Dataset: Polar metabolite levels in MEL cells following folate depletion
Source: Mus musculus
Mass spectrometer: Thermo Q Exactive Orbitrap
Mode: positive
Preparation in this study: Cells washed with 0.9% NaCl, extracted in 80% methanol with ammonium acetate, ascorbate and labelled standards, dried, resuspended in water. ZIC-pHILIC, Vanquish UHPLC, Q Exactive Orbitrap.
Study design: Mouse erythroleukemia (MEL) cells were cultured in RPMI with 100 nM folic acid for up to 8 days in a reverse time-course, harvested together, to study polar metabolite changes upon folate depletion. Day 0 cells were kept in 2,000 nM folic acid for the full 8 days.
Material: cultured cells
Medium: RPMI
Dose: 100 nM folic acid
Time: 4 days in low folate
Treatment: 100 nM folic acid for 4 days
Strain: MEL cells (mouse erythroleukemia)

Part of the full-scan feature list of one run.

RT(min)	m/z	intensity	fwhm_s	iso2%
0.46	74.099	7.2e4	7	-
0.79	112.087	6.0e4	9	-
1.03	112.087	1.1e5	6	-
1.03	145.097	6.8e4	30	-
1.03	126.066	5.6e4	24	-
1.26	155.107	5.9e4	76	-
1.28	129.102	5.6e4	64	-
1.38	211.180	7.3e4	61	-
1.55	237.196	3.7e5	55	-
1.55	337.274	2.5e5	5	-
1.55	341.305	9.4e4	4	-
1.55	365.305	9.0e4	3	-
1.55	251.981	6.8e4	27	-
1.55	310.310	6.7e4	5	-
1.55	421.335	6.5e4	4	-
1.58	928.590	6.8e5	6	-
1.58	387.289	6.4e5	4	-
1.58	311.258	4.6e5	4	-
1.58	313.273	3.8e5	6	-
1.58	864.571	3.6e5	6	-
1.58	651.533	3.4e5	7	-
1.58	363.289	3.1e5	4	-
1.58	680.479	3.0e5	6	-
1.58	536.504	2.2e5	5	-
1.58	445.367	1.5e5	3	-
1.60	786.525	7.9e5	6	-
1.60	734.498	6.6e5	7	-
1.60	878.569	5.8e5	7	-
1.60	862.628	4.8e5	17	-
1.60	882.598	4.7e5	9	-
1.60	930.604	4.2e5	6	-
1.60	82.731	3.6e5	6	-
1.60	575.503	3.5e5	6	-
1.60	900.558	3.3e5	6	-
1.60	876.558	3.1e5	6	-
1.60	549.487	2.5e5	4	-
1.60	538.519	2.0e5	9	-
1.60	280.162	9.1e4	4	-
1.63	838.627	7.8e5	14	-
1.63	880.586	7.3e5	9	-
1.63	684.202	6.4e5	7	-
1.63	81.170	6.1e5	6	-
1.63	812.520	5.7e5	7	-
1.63	87.286	5.5e5	6	-
1.63	79.840	4.9e5	6	-
1.63	663.452	4.3e5	9	-
1.63	852.553	4.0e5	10	-
1.63	464.373	3.7e5	14	-
1.63	92.733	3.3e5	10	-
1.63	702.539	3.2e5	7	-
1.63	776.230	3.1e5	7	-
1.63	78.614	2.9e5	6	-
1.63	87.622	2.4e5	7	-
1.63	89.729	1.9e5	6	-
1.65	822.635	7.8e5	13	-
1.65	796.582	7.3e5	10	-
1.65	86.951	7.2e5	11	-
1.65	749.527	7.1e5	10	-
1.65	82.731	7.0e5	9	-
1.65	736.490	6.4e5	11	-
1.65	91.743	6.4e5	6	-
1.65	83.067	6.1e5	9	-
1.65	84.731	5.9e5	6	-
1.65	802.593	5.7e5	14	-
1.65	820.582	5.6e5	7	-
1.65	822.597	5.6e5	9	-
1.65	184.073	5.5e5	24	-
1.65	813.524	5.4e5	6	-
1.65	84.060	5.3e5	7	-
1.65	82.951	5.0e5	7	-
1.65	729.590	4.5e5	19	-
1.65	818.568	4.5e5	9	-
1.65	92.509	4.5e5	9	-
1.65	79.952	4.3e5	9	-
1.65	828.551	4.1e5	14	-
1.65	90.066	4.1e5	14	-
1.65	87.174	3.9e5	14	-
1.65	714.506	3.8e5	16	-
1.65	727.545	3.8e5	19	-
1.65	85.398	3.7e5	10	-
1.65	81.616	3.5e5	7	-
1.65	87.063	3.4e5	10	-
1.65	85.841	3.1e5	10	-
1.65	85.170	2.9e5	6	-
1.65	801.583	2.9e5	6	-
1.65	701.530	2.7e5	11	-
1.65	85.397	2.6e5	7	-
1.65	526.361	2.6e5	4	-
1.65	82.728	2.2e5	9	-
1.65	82.279	2.1e5	6	-
1.65	79.837	2.1e5	9	-
1.65	83.062	2.0e5	11	-
1.65	92.844	1.8e5	6	-
1.65	406.389	1.8e5	4	-
1.65	502.345	1.6e5	4	-
1.66	413.266	5.5e4	11	-
1.67	774.561	6.9e5	10	-
1.67	85.846	4.8e5	13	-
1.67	87.509	4.1e5	29	-
1.67	429.372	3.5e5	6	-
1.67	728.555	3.2e5	13	-
1.67	839.632	3.2e5	6	-
1.67	87.622	2.6e5	11	-
1.67	79.951	2.0e5	7	-
1.67	452.394	1.8e5	9	-
1.67	371.101	1.7e5	10	9
1.67	418.361	1.6e5	6	-
1.67	444.331	1.4e5	4	-
1.68	463.130	6.3e4	10	-
1.70	798.632	6.9e5	23	-
1.70	800.577	5.5e5	10	-
1.70	786.524	5.5e5	11	-
1.70	703.509	5.4e5	13	-
1.70	799.602	5.0e5	16	-
1.70	756.587	4.1e5	17	-
1.70	78.391	3.5e5	7	-
1.70	82.843	2.8e5	11	-
1.70	85.842	2.8e5	10	-
1.70	689.557	2.6e5	22	-
1.70	700.490	2.3e5	7	-
1.70	432.368	2.1e5	14	-
1.70	420.367	1.9e5	4	-
1.70	85.733	1.9e5	7	-
1.70	401.340	1.5e5	4	-
1.70	442.351	1.4e5	4	-
1.70	296.258	1.3e5	6	-
1.70	540.446	1.3e5	9	-
1.72	736.576	7.3e5	19	-
1.72	726.541	7.2e5	22	-
1.72	748.547	6.6e5	10	-
1.72	743.540	6.1e5	19	-
1.72	664.527	5.5e5	17	-
1.72	650.474	5.2e5	10	-
1.72	790.571	4.5e5	9	-
1.72	82.951	4.5e5	6	-
1.72	726.505	4.3e5	16	-
1.72	778.575	4.1e5	7	-
1.72	776.641	4.0e5	19	-
1.72	75.389	3.8e5	6	-
1.72	81.617	2.7e5	10	-
1.72	714.540	2.6e5	10	-
1.72	798.564	2.5e5	6	-
1.72	358.233	2.2e5	4	-
1.72	377.325	2.0e5	4	-
1.72	370.295	2.0e5	7	-
1.72	546.400	1.7e5	9	-
1.72	496.421	1.6e5	4	-
1.72	354.336	1.6e5	10	-
1.72	337.329	1.6e5	4	-
1.72	510.488	1.4e5	4	-
1.72	434.168	1.4e5	4	-
1.72	429.299	1.3e5	4	-
1.72	336.326	1.3e5	6	-
1.72	448.399	1.3e5	6	-
1.72	360.310	1.3e5	4	-
1.72	502.373	1.2e5	10	-
1.73	460.399	1.8e5	7	-
1.75	748.523	5.3e5	13	-
1.75	406.352	4.9e5	14	-
1.75	675.541	4.7e5	14	-
1.75	823.638	4.1e5	7	-
1.75	335.010	3.4e5	5	-
1.75	419.373	3.3e5	10	-
1.75	482.405	3.2e5	16	-
1.75	465.434	2.9e5	13	-
1.75	394.352	2.7e5	22	-
1.75	414.320	2.7e5	10	-
1.75	132.102	2.4e5	6	-
1.75	490.375	2.4e5	14	-
1.75	432.237	2.2e5	4	-
1.75	458.347	1.9e5	10	-
1.75	410.374	1.9e5	14	-
1.75	397.378	1.8e5	4	-
1.75	389.111	1.8e5	6	-
1.75	465.377	1.7e5	11	-
1.75	440.357	1.6e5	6	-
1.75	540.372	1.6e5	4	-
1.75	364.342	1.3e5	7	-
1.75	334.331	1.3e5	6	-
1.75	423.387	1.3e5	6	-
1.75	289.248	1.3e5	4	-
1.75	345.184	1.1e5	4	-
1.75	341.305	1.1e5	7	-
1.75	512.415	1.5e5	13	-
1.77	760.510	7.5e5	10	-
1.77	329.004	6.0e5	11	-
1.77	790.620	5.0e5	23	-
1.77	417.357	3.9e5	10	-
1.77	391.073	3.4e5	6	-
1.77	437.312	2.9e5	9	-
1.77	723.513	2.9e5	6	-
1.77	757.590	2.7e5	7	-
1.77	359.203	2.5e5	10	-
1.77	548.371	2.4e5	14	-
1.77	322.237	2.3e5	4	-
1.77	331.002	1.9e5	9	-
1.77	424.363	1.9e5	7	-
1.77	448.363	1.8e5	9	-
1.77	284.330	1.2e5	4	-
1.77	396.331	1.2e5	4	-
